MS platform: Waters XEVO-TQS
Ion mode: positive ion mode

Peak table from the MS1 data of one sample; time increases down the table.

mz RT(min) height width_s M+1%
144.555 8.23 2.7e6 92 -
263.056 8.23 2.6e6 28 -
286.743 8.23 2.6e6 22 -
262.992 8.23 2.5e6 19 -
304.860 8.23 2.2e6 73 -
200.701 8.23 2.1e6 89 -
155.118 8.23 2.0e6 63 -
128.805 8.23 2.0e6 16 -
268.754 8.23 1.9e6 13 -
368.748 8.23 1.9e6 19 -
359.210 8.23 1.8e6 25 -
262.672 8.23 1.8e6 22 -
262.800 8.23 1.7e6 25 -
207.872 8.23 1.6e6 35 -
370.796 8.23 1.5e6 25 -
178.678 8.28 6.5e6 22 -
179.318 8.28 6.2e6 60 -
178.550 8.28 4.4e6 73 -
162.097 8.28 3.3e6 60 -
129.061 8.28 3.0e6 16 -
286.871 8.28 2.8e6 28 -
286.679 8.28 2.6e6 25 -
128.869 8.28 2.4e6 13 -
128.741 8.28 2.2e6 16 -
360.938 8.28 1.9e6 51 -
368.492 8.28 1.8e6 35 -
162.801 8.28 1.8e6 28 -
369.068 8.28 1.7e6 19 -
361.002 8.33 1.9e6 44 -
305.372 8.33 1.8e6 28 -
154.798 8.38 2.1e6 47 -
200.958 8.38 2.0e6 16 -
200.765 8.44 2.0e6 38 -
123.683 8.49 3.0e6 174 -
141.802 8.49 2.3e6 16 -
121.634 8.49 2.2e6 79 -
184.952 8.49 2.1e6 16 -
304.924 8.49 1.8e6 54 -
336.740 8.49 1.6e6 32 -
163.057 8.49 1.3e6 25 -
395.058 8.49 1.2e6 13 -
124.259 8.54 5.2e6 25 -
182.840 8.54 2.4e6 47 -
118.945 8.54 2.2e6 16 -
394.994 8.54 1.9e6 16 -
118.753 8.54 1.8e6 16 -
336.996 8.54 1.6e6 19 -
205.439 8.54 1.5e6 16 -
185.144 8.54 1.3e6 38 -
167.282 8.59 2.8e6 38 -
368.236 8.59 2.0e6 16 -
182.968 8.59 2.0e6 57 -
304.988 8.59 1.8e6 180 -
225.157 8.59 1.5e6 22 -
146.795 8.59 1.2e6 32 -
145.259 8.65 2.4e6 44 -
141.866 8.65 1.8e6 89 -
155.054 8.65 1.6e6 28 -
216.707 8.65 1.4e6 19 -
104.732 8.70 7.3e6 19 -
368.684 8.70 7.2e6 13 -
104.668 8.70 7.1e6 19 -
368.556 8.70 6.9e6 19 -
369.132 8.70 6.3e6 9 -
368.940 8.70 6.2e6 9 -
104.604 8.70 6.2e6 13 -
368.876 8.70 6.1e6 9 -
287.063 8.70 6.0e6 13 -
368.812 8.70 5.9e6 9 -
286.999 8.70 5.9e6 9 -
368.492 8.70 5.7e6 9 -
286.807 8.70 5.7e6 9 -
371.116 8.70 5.6e6 13 -
287.127 8.70 5.6e6 13 -
286.935 8.70 5.5e6 9 -
370.924 8.70 5.2e6 13 -
262.992 8.70 5.2e6 9 -
286.615 8.70 4.9e6 16 -
287.191 8.70 4.9e6 13 -
286.679 8.70 4.9e6 9 -
286.871 8.70 4.7e6 9 -
369.196 8.70 4.6e6 13 -
371.052 8.70 4.6e6 13 -
286.551 8.70 4.3e6 9 -
345.062 8.70 4.3e6 16 -
368.428 8.70 4.3e6 13 -
370.988 8.70 4.1e6 13 -
371.180 8.70 4.0e6 28 -
262.928 8.70 3.9e6 9 -
360.170 8.70 3.9e6 19 -
263.120 8.70 3.8e6 19 -
370.796 8.70 3.8e6 16 -
286.487 8.70 3.8e6 9 -
262.672 8.70 3.6e6 16 -
286.743 8.70 3.6e6 19 -
344.742 8.70 3.5e6 9 -
368.364 8.70 3.4e6 25 -
344.614 8.70 3.1e6 16 -
262.864 8.70 3.0e6 19 -
287.255 8.70 3.0e6 22 -
